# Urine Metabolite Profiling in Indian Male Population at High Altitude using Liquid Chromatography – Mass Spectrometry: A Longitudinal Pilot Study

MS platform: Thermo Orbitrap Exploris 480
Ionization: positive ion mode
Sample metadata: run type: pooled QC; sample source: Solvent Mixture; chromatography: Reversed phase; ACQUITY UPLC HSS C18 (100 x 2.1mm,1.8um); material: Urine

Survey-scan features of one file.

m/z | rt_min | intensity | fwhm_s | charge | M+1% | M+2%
191.116 | 1.11 | 2.8e6 | 4 | - | - | -
229.167 | 1.11 | 2.2e6 | 9 | - | - | -
233.150 | 1.11 | 2.1e6 | 12 | - | - | -
175.002 | 1.11 | 2.0e6 | 4 | - | - | -
146.118 | 1.13 | 1.9e7 | 5 | 1 | 9 | -
140.034 | 1.13 | 1.2e7 | 6 | - | - | -
172.040 | 1.13 | 9.2e6 | 5 | - | - | -
229.147 | 1.13 | 7.4e6 | 10 | - | - | -
154.086 | 1.13 | 6.4e6 | 5 | - | - | -
144.066 | 1.13 | 5.9e6 | 13 | - | - | -
302.085 | 1.13 | 4.2e6 | 6 | - | - | -
238.075 | 1.13 | 3.8e6 | 10 | - | - | -
112.039 | 1.13 | 3.8e6 | 5 | - | - | -
114.064 | 1.13 | 3.8e6 | 11 | - | - | -
124.076 | 1.13 | 3.7e6 | 5 | - | - | -
154.098 | 1.13 | 3.2e6 | 5 | - | - | -
324.081 | 1.13 | 2.7e6 | 4 | - | - | -
252.098 | 1.13 | 2.3e6 | 5 | - | - | -
123.048 | 1.13 | 2.2e6 | 7 | - | - | -
170.056 | 1.13 | 2.1e6 | 4 | - | - | -
176.128 | 1.13 | 2.1e6 | 5 | - | - | -
182.081 | 1.15 | 1.9e7 | 5 | 1 | 9 | -
255.095 | 1.15 | 1.4e7 | 6 | 1 | 8 | -
127.062 | 1.15 | 7.6e6 | 5 | - | - | -
271.069 | 1.15 | 5.6e6 | 6 | - | - | -
110.060 | 1.15 | 5.0e6 | 9 | - | - | -
432.188 | 1.15 | 3.7e6 | 6 | 1 | 30 | -
411.152 | 1.15 | 3.3e6 | 5 | - | - | -
229.164 | 1.15 | 3.1e6 | 8 | - | - | -
369.214 | 1.15 | 2.3e6 | 12 | - | - | -
132.048 | 1.15 | 2.1e6 | 4 | - | - | -
260.088 | 1.15 | 2.0e6 | 4 | - | - | -
121.072 | 1.16 | 1.6e7 | 24 | - | - | -
255.134 | 1.16 | 1.4e7 | 5 | 1 | 13 | -
242.052 | 1.16 | 1.2e7 | 5 | - | - | -
426.064 | 1.16 | 1.1e7 | 6 | 1 | 17 | 11
319.066 | 1.16 | 8.4e6 | 9 | 1 | 17 | -
230.990 | 1.16 | 7.2e6 | 7 | - | - | -
408.054 | 1.16 | 5.2e6 | 5 | - | - | -
332.134 | 1.16 | 4.3e6 | 5 | - | - | -
195.077 | 1.16 | 3.3e6 | 5 | - | - | -
143.034 | 1.16 | 2.2e6 | 12 | - | - | -
364.064 | 1.16 | 2.0e6 | 5 | - | - | -
168.113 | 1.18 | 2.0e7 | 5 | 1 | 9 | -
196.072 | 1.18 | 1.4e7 | 6 | - | - | -
171.113 | 1.18 | 1.2e7 | 6 | 1 | 7 | -
233.113 | 1.18 | 9.2e6 | 7 | 1 | 12 | -
212.053 | 1.18 | 5.9e6 | 10 | - | - | -
249.054 | 1.18 | 3.9e6 | 5 | - | - | -
352.124 | 1.18 | 3.7e6 | 6 | - | - | -
334.114 | 1.18 | 3.7e6 | 6 | - | - | -
316.103 | 1.18 | 2.9e6 | 5 | - | - | -
217.119 | 1.18 | 2.7e6 | 14 | - | - | -
374.106 | 1.18 | 2.6e6 | 4 | - | - | -
175.024 | 1.18 | 2.2e6 | 4 | - | - | -
204.098 | 1.18 | 2.1e6 | 6 | - | - | -
204.087 | 1.18 | 2.0e6 | 20 | - | - | -
360.033 | 1.20 | 1.8e7 | 5 | 1 | 10 | -
156.077 | 1.20 | 1.6e7 | 4 | 1 | 7 | -
469.106 | 1.20 | 8.4e6 | 7 | - | - | -
256.031 | 1.20 | 7.6e6 | 7 | - | - | -
240.096 | 1.20 | 6.0e6 | 8 | - | - | -
227.103 | 1.20 | 5.2e6 | 12 | - | - | -
665.129 | 1.20 | 4.8e6 | 4 | - | - | -
345.141 | 1.20 | 4.6e6 | 12 | 1 | 15 | -
435.137 | 1.20 | 4.4e6 | 5 | - | - | -
125.071 | 1.20 | 4.0e6 | 14 | - | - | -
162.059 | 1.20 | 4.0e6 | 5 | - | - | -
143.082 | 1.20 | 3.9e6 | 9 | - | - | -
170.081 | 1.20 | 3.5e6 | 6 | - | - | -
169.059 | 1.20 | 2.8e6 | 6 | - | - | -
258.061 | 1.20 | 2.5e6 | 5 | - | - | -
303.119 | 1.20 | 2.2e6 | 11 | - | - | -
248.150 | 1.21 | 1.7e7 | 6 | 1 | 11 | -
147.077 | 1.21 | 1.7e7 | 5 | 1 | 7 | -
201.087 | 1.21 | 1.7e7 | 7 | 1 | 9 | -
304.067 | 1.21 | 1.3e7 | 5 | 1 | 21 | -
132.066 | 1.21 | 7.9e6 | 6 | - | - | -
159.077 | 1.21 | 7.5e6 | 7 | - | - | -
499.117 | 1.21 | 6.3e6 | 6 | - | - | -
286.056 | 1.21 | 4.9e6 | 5 | - | - | -
142.061 | 1.21 | 4.0e6 | 5 | - | - | -
180.066 | 1.21 | 3.8e6 | 15 | - | - | -
256.070 | 1.21 | 3.5e6 | 7 | - | - | -
244.129 | 1.21 | 3.4e6 | 6 | - | - | -
276.072 | 1.21 | 3.3e6 | 5 | - | - | -
331.173 | 1.21 | 3.3e6 | 7 | - | - | -
262.092 | 1.21 | 2.8e6 | 6 | - | - | -
149.023 | 1.21 | 2.2e6 | 17 | - | - | -
139.050 | 1.23 | 1.7e7 | 6 | 1 | 6 | -
118.086 | 1.23 | 1.6e7 | 8 | - | - | -
218.114 | 1.23 | 1.6e7 | 8 | 1 | 9 | -
240.135 | 1.23 | 1.1e7 | 5 | - | - | -
121.040 | 1.23 | 1.1e7 | 7 | 1 | 7 | -
179.118 | 1.23 | 1.1e7 | 5 | - | - | -
420.198 | 1.23 | 9.5e6 | 6 | 1 | 18 | -
246.088 | 1.23 | 5.5e6 | 5 | - | - | -
173.140 | 1.23 | 5.2e6 | 5 | - | - | -
231.134 | 1.23 | 4.9e6 | 7 | - | - | -
268.104 | 1.23 | 3.4e6 | 5 | - | - | -
318.130 | 1.23 | 3.0e6 | 14 | 1 | 23 | -
750.303 | 1.23 | 2.7e6 | 5 | - | - | -
167.074 | 1.23 | 2.6e6 | 10 | - | - | -
427.177 | 1.23 | 2.0e6 | 5 | - | - | -
199.083 | 1.24 | 9.8e6 | 6 | - | - | -
317.081 | 1.24 | 8.3e6 | 7 | 1 | 15 | -
171.088 | 1.24 | 7.4e6 | 6 | - | - | -
263.110 | 1.24 | 7.1e6 | 5 | - | - | -
241.129 | 1.24 | 6.6e6 | 5 | - | - | -
220.130 | 1.24 | 6.5e6 | 10 | - | - | -
374.131 | 1.24 | 4.8e6 | 6 | - | - | -
327.080 | 1.24 | 4.2e6 | 6 | - | - | -
168.015 | 1.24 | 3.9e6 | 5 | - | - | -
260.124 | 1.24 | 2.7e6 | 10 | - | - | -
246.134 | 1.24 | 2.4e6 | 7 | - | - | -
271.093 | 1.24 | 2.4e6 | 5 | - | - | -
270.145 | 1.24 | 2.3e6 | 6 | - | - | -
305.098 | 1.26 | 7.4e6 | 6 | 1 | 13 | -
156.102 | 1.26 | 5.7e6 | 6 | - | - | -
148.061 | 1.26 | 5.5e6 | 7 | - | - | -
387.199 | 1.26 | 4.2e6 | 10 | - | - | -
225.043 | 1.26 | 3.8e6 | 6 | - | - | -
174.076 | 1.26 | 2.4e6 | 14 | - | - | -
601.276 | 1.28 | 8.6e6 | 5 | 2 | 49 | -
424.092 | 1.28 | 8.5e6 | 8 | 1 | 17 | -
387.188 | 1.28 | 5.4e6 | 7 | 1 | 17 | -
245.096 | 1.28 | 4.7e6 | 6 | - | - | -
236.123 | 1.28 | 4.4e6 | 4 | - | - | -
180.102 | 1.28 | 4.0e6 | 6 | - | - | -
125.107 | 1.28 | 3.6e6 | 5 | - | - | -
269.125 | 1.28 | 3.5e6 | 5 | - | - | -
184.061 | 1.28 | 2.2e6 | 7 | - | - | -
298.115 | 1.28 | 2.2e6 | 5 | - | - | -
213.124 | 1.29 | 1.9e7 | 11 | 1 | 10 | 13
190.071 | 1.29 | 8.5e6 | 11 | - | - | -
420.126 | 1.29 | 8.1e6 | 6 | 1 | 20 | -
257.114 | 1.29 | 6.9e6 | 12 | 1 | 16 | -
242.066 | 1.29 | 5.9e6 | 7 | 1 | 16 | -
172.061 | 1.29 | 3.9e6 | 12 | - | - | -
116.107 | 1.29 | 3.1e6 | 3 | - | - | -
442.108 | 1.29 | 3.1e6 | 5 | - | - | -
306.109 | 1.29 | 2.6e6 | 4 | - | - | -
203.103 | 1.29 | 2.3e6 | 7 | - | - | -
275.124 | 1.31 | 1.3e7 | 6 | 1 | 10 | 13
227.139 | 1.31 | 9.5e6 | 9 | 1 | 10 | -
200.103 | 1.31 | 9.2e6 | 5 | - | - | -
164.057 | 1.31 | 6.9e6 | 4 | - | - | -
137.060 | 1.31 | 4.5e6 | 5 | - | - | -
442.208 | 1.31 | 2.8e6 | 6 | - | - | -
383.096 | 1.31 | 2.7e6 | 5 | - | - | -
261.181 | 1.31 | 2.6e6 | 4 | - | - | -
119.016 | 1.32 | 1.5e7 | 3 | 1 | 8 | -
421.146 | 1.32 | 1.3e7 | 7 | 1 | 15 | -
463.169 | 1.32 | 1.1e7 | 6 | 1 | 22 | 9
152.057 | 1.32 | 7.0e6 | 5 | - | - | -
225.087 | 1.32 | 5.1e6 | 5 | - | - | -
112.087 | 1.32 | 3.5e6 | 4 | - | - | -
167.070 | 1.32 | 2.9e6 | 6 | - | - | -
617.242 | 1.32 | 2.8e6 | 7 | - | - | -
378.140 | 1.32 | 2.7e6 | 6 | - | - | -
217.155 | 1.32 | 2.5e6 | 5 | - | - | -
568.170 | 1.34 | 1.1e7 | 6 | 1 | 28 | -
221.092 | 1.34 | 1.1e7 | 5 | - | - | -
101.060 | 1.34 | 1.0e7 | 5 | - | - | -
161.105 | 1.34 | 6.5e6 | 5 | - | - | -
230.046 | 1.34 | 5.4e6 | 10 | - | - | -
627.182 | 1.34 | 4.5e6 | 8 | 1 | 30 | -
271.140 | 1.34 | 4.5e6 | 6 | - | - | -
175.087 | 1.34 | 2.6e6 | 5 | - | - | -
344.134 | 1.34 | 2.5e6 | 6 | - | - | -
226.371 | 1.34 | 2.4e6 | 19 | - | - | -
288.119 | 1.36 | 1.8e7 | 12 | 1 | 13 | -
182.129 | 1.36 | 1.0e7 | 5 | - | - | -
168.102 | 1.36 | 7.0e6 | 4 | - | - | -
528.139 | 1.36 | 5.6e6 | 7 | - | - | -
259.093 | 1.36 | 5.3e6 | 14 | - | - | -
132.048 | 1.36 | 3.6e6 | 5 | - | - | -
186.113 | 1.36 | 3.4e6 | 6 | - | - | -
199.144 | 1.36 | 2.0e6 | 4 | - | - | -
233.150 | 1.36 | 2.0e6 | 9 | - | - | -
529.134 | 1.37 | 1.6e7 | 5 | 1 | 20 | -
256.093 | 1.37 | 1.5e7 | 11 | 1 | 10 | -
223.021 | 1.37 | 1.5e7 | 7 | 1 | 8 | 8
150.092 | 1.37 | 8.4e6 | 4 | - | - | -
455.116 | 1.37 | 7.8e6 | 5 | - | - | -
274.104 | 1.37 | 7.6e6 | 17 | - | - | -
216.143 | 1.37 | 6.5e6 | 16 | - | - | -
188.092 | 1.37 | 4.3e6 | 8 | - | - | -
314.092 | 1.37 | 4.0e6 | 5 | - | - | -
415.121 | 1.37 | 3.6e6 | 6 | - | - | -
162.059 | 1.37 | 3.2e6 | 8 | - | - | -
195.026 | 1.37 | 3.1e6 | 5 | - | - | -
375.159 | 1.37 | 3.1e6 | 4 | - | - | -
306.155 | 1.37 | 3.1e6 | 6 | - | - | -
466.150 | 1.37 | 3.0e6 | 7 | - | - | -
639.120 | 1.37 | 3.0e6 | 5 | - | - | -
209.064 | 1.37 | 2.7e6 | 6 | - | - | -
226.108 | 1.37 | 2.5e6 | 6 | - | - | -
290.160 | 1.37 | 2.5e6 | 5 | - | - | -
122.027 | 1.37 | 2.4e6 | 6 | - | - | -
